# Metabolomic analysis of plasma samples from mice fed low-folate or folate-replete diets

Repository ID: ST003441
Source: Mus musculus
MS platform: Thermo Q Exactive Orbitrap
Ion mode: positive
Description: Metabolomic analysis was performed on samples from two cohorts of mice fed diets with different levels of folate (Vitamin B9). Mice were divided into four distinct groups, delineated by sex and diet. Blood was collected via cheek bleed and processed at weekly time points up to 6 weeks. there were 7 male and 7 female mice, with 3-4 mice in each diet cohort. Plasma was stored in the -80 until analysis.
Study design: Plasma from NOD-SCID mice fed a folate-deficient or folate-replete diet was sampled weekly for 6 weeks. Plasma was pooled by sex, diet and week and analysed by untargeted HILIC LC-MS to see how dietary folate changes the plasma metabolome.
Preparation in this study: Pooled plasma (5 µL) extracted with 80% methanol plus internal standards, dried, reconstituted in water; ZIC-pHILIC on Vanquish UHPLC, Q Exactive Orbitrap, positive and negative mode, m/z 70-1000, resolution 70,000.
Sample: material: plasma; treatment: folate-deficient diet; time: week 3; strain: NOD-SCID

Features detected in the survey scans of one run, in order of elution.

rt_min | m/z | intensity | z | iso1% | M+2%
5.92 | 366.210 | 9.5e4 | - | - | -
5.92 | 796.582 | 9.4e4 | - | - | -
5.92 | 430.229 | 8.4e4 | - | - | -
5.92 | 114.066 | 7.7e4 | - | - | -
5.94 | 829.418 | 3.8e5 | - | - | -
5.94 | 160.133 | 3.3e5 | - | - | -
5.94 | 257.149 | 2.9e5 | - | - | -
5.94 | 214.155 | 2.4e5 | - | - | -
5.94 | 186.112 | 2.3e5 | - | - | -
5.94 | 229.130 | 2.1e5 | - | - | -
5.94 | 228.098 | 1.9e5 | - | - | -
5.94 | 92.045 | 1.4e5 | - | - | -
5.94 | 269.124 | 1.1e5 | - | - | -
5.94 | 236.916 | 9.4e4 | - | - | -
5.94 | 195.088 | 9.0e4 | - | - | -
5.94 | 127.087 | 7.4e4 | - | - | -
5.96 | 239.139 | 8.4e5 | - | - | -
5.96 | 172.170 | 8.0e5 | 1 | 12 | -
5.96 | 834.760 | 3.4e5 | - | - | -
5.96 | 248.170 | 2.6e5 | - | - | -
5.96 | 102.091 | 2.3e5 | - | - | -
5.96 | 319.054 | 1.0e5 | - | - | -
5.96 | 196.061 | 8.9e4 | - | - | -
5.96 | 302.171 | 8.7e4 | - | - | -
5.96 | 231.134 | 7.4e4 | - | - | -
5.98 | 145.050 | 8.4e5 | - | - | -
5.98 | 365.207 | 3.8e5 | - | - | -
5.98 | 176.092 | 2.3e5 | - | - | -
5.98 | 100.112 | 2.1e5 | - | - | -
5.98 | 373.208 | 1.1e5 | - | - | -
5.98 | 121.028 | 1.1e5 | - | - | -
5.98 | 226.107 | 1.1e5 | - | - | -
5.98 | 161.096 | 8.8e4 | - | - | -
6.00 | 204.200 | 5.8e5 | - | - | -
6.00 | 204.136 | 4.3e5 | - | - | -
6.00 | 167.081 | 2.9e5 | - | - | -
6.00 | 204.107 | 2.7e5 | - | - | -
6.00 | 842.401 | 1.7e5 | 3 | 142 | -
6.00 | 92.008 | 1.7e5 | - | - | -
6.00 | 204.155 | 1.3e5 | - | - | -
